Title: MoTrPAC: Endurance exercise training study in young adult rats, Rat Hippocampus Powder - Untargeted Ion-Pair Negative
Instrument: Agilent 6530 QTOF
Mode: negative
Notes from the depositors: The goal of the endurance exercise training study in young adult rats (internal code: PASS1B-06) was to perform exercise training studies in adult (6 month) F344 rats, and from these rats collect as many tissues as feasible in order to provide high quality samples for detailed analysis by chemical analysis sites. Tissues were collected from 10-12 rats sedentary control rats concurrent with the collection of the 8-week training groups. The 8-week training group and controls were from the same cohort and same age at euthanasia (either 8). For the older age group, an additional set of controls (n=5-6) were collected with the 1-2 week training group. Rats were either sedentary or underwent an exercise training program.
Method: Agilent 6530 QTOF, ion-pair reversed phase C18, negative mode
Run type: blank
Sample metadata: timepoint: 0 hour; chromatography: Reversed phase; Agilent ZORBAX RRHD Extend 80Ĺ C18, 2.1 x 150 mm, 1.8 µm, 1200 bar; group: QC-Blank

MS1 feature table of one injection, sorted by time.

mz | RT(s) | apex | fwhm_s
775.913 | 155 | 8.9e2 | 12
980.930 | 155 | 8.0e2 | 7
726.851 | 155 | 7.7e2 | 7
705.880 | 155 | 7.4e2 | 15
717.879 | 155 | 6.8e2 | 9
716.953 | 156 | 1.3e3 | 36
692.914 | 156 | 1.1e3 | 14
722.972 | 156 | 1.1e3 | 25
518.952 | 156 | 1.1e3 | 29
750.912 | 156 | 1.0e3 | 13
531.915 | 156 | 7.9e2 | 19
672.938 | 156 | 7.8e2 | 17
822.940 | 156 | 7.4e2 | 13
838.950 | 157 | 1.4e3 | 26
790.878 | 157 | 1.1e3 | 7
896.937 | 157 | 9.3e2 | 18
808.843 | 157 | 8.3e2 | 11
1034.880 | 157 | 6.9e2 | 9
1080.938 | 157 | 6.7e2 | 15
860.991 | 157 | 6.6e2 | 4
774.915 | 158 | 1.8e3 | 16
217.854 | 158 | 1.3e3 | 37
710.879 | 158 | 1.3e3 | 9
762.964 | 158 | 1.1e3 | 22
712.883 | 158 | 1.0e3 | 16
612.913 | 158 | 1.0e3 | 33
669.003 | 158 | 9.5e2 | 17
709.017 | 158 | 9.2e2 | 12
620.926 | 158 | 9.1e2 | 17
572.853 | 158 | 8.4e2 | 6
804.968 | 158 | 8.3e2 | 9
894.852 | 158 | 8.3e2 | 12
604.970 | 158 | 8.1e2 | 21
522.972 | 158 | 7.6e2 | 21
629.879 | 158 | 7.4e2 | 6
884.980 | 158 | 6.7e2 | 8
510.938 | 159 | 1.2e3 | 12
730.922 | 159 | 1.1e3 | 7
492.950 | 159 | 1.1e3 | 28
578.944 | 159 | 1.0e3 | 5
